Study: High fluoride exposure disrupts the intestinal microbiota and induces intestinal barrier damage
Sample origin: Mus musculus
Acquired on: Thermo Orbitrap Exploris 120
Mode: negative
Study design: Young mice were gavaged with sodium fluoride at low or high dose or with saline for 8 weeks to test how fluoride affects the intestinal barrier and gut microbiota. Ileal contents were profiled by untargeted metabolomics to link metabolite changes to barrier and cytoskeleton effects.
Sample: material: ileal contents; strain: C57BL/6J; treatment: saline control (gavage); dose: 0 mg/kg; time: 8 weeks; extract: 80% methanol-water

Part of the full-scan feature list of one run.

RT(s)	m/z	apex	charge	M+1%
86	75.0086	1.3e6	-	-
87	75.0086	1.3e6	-	-
87	316.1508	8.8e5	-	-
87	332.1457	4.7e5	1	16
88	281.0886	1.8e6	1	11
89	207.9308	6.0e5	-	-
89	386.1196	5.7e5	1	18
90	205.8394	4.5e5	-	-
90	235.9257	1.5e6	-	-
90	207.8364	4.5e5	-	-
91	75.0086	1.3e6	1	4
92	215.1397	1.1e6	1	10
92	343.0807	5.3e5	1	15
94	87.0086	1.6e6	-	-
96	197.8076	3.2e6	1	3
96	192.8938	1.3e6	-	-
97	339.0493	3.6e6	1	13
97	355.0267	6.7e5	1	16
97	180.8993	4.5e5	-	-
97	386.0044	1.3e6	-	-
97	387.0123	1.3e6	-	-
97	112.9854	6.2e5	-	-
98	195.8105	2.5e6	-	-
98	160.8417	2.0e6	-	-
98	162.8388	1.9e6	-	-
98	331.1140	8.6e5	-	-
98	329.0983	6.3e5	-	-
98	375.0524	5.8e5	1	13
98	519.1488	8.4e5	-	-
98	519.1755	6.9e5	1	25
98	243.0875	5.0e5	1	16
98	75.0086	1.5e6	-	-
98	222.0404	1.5e6	-	-
98	405.9175	1.4e6	-	-
98	375.9759	5.7e5	-	-
98	317.0981	5.1e5	1	17
99	367.9439	9.0e5	1	18
99	241.0885	7.0e5	-	-
99	341.0067	1.0e6	-	-
99	164.8358	6.5e5	-	-
99	267.0730	4.7e5	1	17
100	88.9879	1.5e6	-	-
100	365.9469	1.4e6	-	-
101	277.1188	4.4e5	-	-
101	87.0086	1.7e6	-	-
101	75.0086	1.4e6	-	-
101	198.9360	6.9e5	-	-
103	187.8607	2.7e6	-	-
103	75.0086	1.5e6	1	3
103	146.9383	1.4e6	-	-
103	214.8797	6.2e5	-	-
103	190.9281	3.0e6	-	-
103	189.8577	1.7e6	-	-
105	112.9370	3.0e6	-	-
106	75.0086	1.4e6	-	-
106	481.0357	5.4e5	1	20
107	406.1610	2.3e6	1	23
107	477.1723	5.2e5	1	24
107	437.0825	4.5e5	1	28
107	289.9438	2.4e6	1	10
107	419.0457	2.1e6	1	21
107	299.9726	2.0e6	1	12
107	593.1457	1.4e6	1	33
107	548.2564	1.4e6	1	29
107	215.0324	6.0e5	-	-
107	318.0091	5.6e5	1	19
107	232.0587	4.6e5	1	11
107	112.9370	3.2e6	-	-
107	712.2190	1.3e6	1	45
107	474.0723	1.1e6	1	25
107	548.1479	9.8e5	1	29
107	480.0286	7.1e5	-	-
107	427.0792	5.5e5	1	22
107	229.1189	5.5e5	-	-
107	496.0058	5.3e5	1	27
108	235.0720	1.3e6	1	12
108	428.0666	4.6e5	-	-
108	430.0778	1.8e6	1	32
108	217.1190	3.5e6	1	9
109	288.1559	1.1e6	-	-
110	311.0046	6.1e5	-	-
110	308.9936	4.6e5	-	-
111	75.0086	1.4e6	-	-
112	129.0191	6.9e5	-	-
113	87.0086	1.7e6	-	-
113	115.0398	4.5e5	-	-
116	244.1298	5.1e5	1	11
116	88.9879	1.4e6	-	-
118	75.0086	1.3e6	-	-
118	88.9879	1.3e6	1	3
119	162.8388	1.6e6	-	-
120	75.0086	1.3e6	-	-
121	201.1241	2.1e6	1	9
121	164.8358	5.3e5	-	-
122	160.8417	1.6e6	-	-
122	75.0086	1.3e6	-	-
123	419.1301	5.2e5	1	20
124	207.9308	5.3e5	-	-
124	225.0877	1.9e6	1	11
125	447.2089	4.6e5	-	-
127	75.0086	1.4e6	-	-
129	287.0331	1.2e6	1	11
132	75.0086	1.3e6	-	-
134	89.0243	3.1e6	-	-
135	88.9879	1.5e6	-	-
135	75.0086	1.3e6	-	-
135	259.1294	4.8e5	1	14
136	288.1559	7.5e5	1	15
137	189.8577	2.0e6	-	-
138	75.0086	1.3e6	-	-
138	214.8796	9.3e5	-	-
138	198.9360	7.2e5	-	-
138	187.8607	3.1e6	-	-
139	336.8580	5.2e5	-	-
141	205.8394	7.6e5	-	-
142	146.9383	1.5e6	-	-
142	112.9854	5.5e5	-	-
142	215.8681	4.9e5	-	-
143	207.8364	7.3e5	1	3
143	88.9879	1.3e6	-	-
144	180.8993	4.7e5	-	-
144	190.9281	3.3e6	-	-
146	382.0995	1.8e6	-	-
146	88.9879	1.4e6	-	-
148	201.1241	4.4e5	1	11
149	88.9879	1.4e6	-	-
149	75.0087	1.3e6	-	-
150	287.0330	1.0e6	1	12
152	88.9878	1.4e6	-	-
152	75.0086	1.3e6	-	-
154	88.9879	1.7e6	-	-
156	88.9879	1.5e6	1	3
156	244.1298	9.2e5	1	13
159	89.0242	3.2e6	-	-
159	75.0087	1.3e6	1	3
159	351.9752	4.4e5	-	-
159	88.9878	1.5e6	-	-
159	316.1507	4.6e5	-	-
161	89.0242	3.1e6	-	-
161	88.9879	1.5e6	-	-
162	88.9879	1.3e6	-	-
163	89.0242	3.1e6	-	-
163	195.8106	1.9e6	1	3
164	88.9879	1.2e6	-	-
164	75.0086	1.4e6	-	-
164	259.1295	7.6e5	1	12
165	197.8076	2.3e6	1	3
165	194.0455	5.0e5	-	-
166	199.8046	1.1e6	-	-
166	235.9257	1.5e6	-	-
166	89.0243	3.1e6	-	-
167	112.9854	5.5e5	-	-
169	184.0612	1.2e6	1	8
170	274.1404	5.1e5	1	11
171	75.0086	1.4e6	-	-
171	224.8658	1.1e6	-	-
171	586.2470	4.4e5	1	25
171	245.1139	2.6e6	1	10
171	244.1298	2.4e6	1	11
171	227.1034	1.0e6	1	10
172	301.1510	4.4e5	-	-
172	229.1554	2.1e6	1	12
174	346.1612	6.3e5	1	16
175	316.1508	6.8e5	-	-
177	302.1353	8.8e5	1	11
178	370.0741	5.6e5	1	15
178	428.0796	9.0e5	1	16
178	527.2465	6.4e5	1	21
178	117.0555	4.8e5	-	-
179	359.0976	6.0e5	1	16
179	615.2624	1.8e6	1	29
179	330.1665	3.2e6	1	15
179	525.1875	5.6e5	2	51
180	176.0384	1.5e6	-	-
180	251.1033	7.4e5	1	12
180	447.1136	5.0e5	1	19
180	272.1611	2.5e6	1	13
181	316.1508	6.4e5	1	14
181	302.1716	5.0e5	1	16
181	324.0719	4.8e5	1	18
181	363.0317	9.8e5	1	13
181	309.1451	6.9e5	1	14
181	472.1580	4.5e5	1	23
182	278.1142	9.6e5	1	12
182	384.0896	4.5e5	1	20
182	702.3306	2.3e6	1	33
182	302.1352	1.4e6	1	10
182	299.0371	7.0e5	1	8
182	481.1932	1.4e6	1	23
183	245.1138	2.0e6	1	10
183	415.0809	5.4e5	1	16
183	229.1554	2.2e6	1	12
183	288.1560	4.7e5	1	14
183	87.0086	1.6e6	-	-
183	778.3729	7.2e5	1	44
183	322.1404	6.8e5	1	16
183	332.1247	5.5e5	1	18
183	415.1826	9.0e5	1	19
183	447.1542	4.5e5	1	19
184	281.0807	7.0e5	-	-
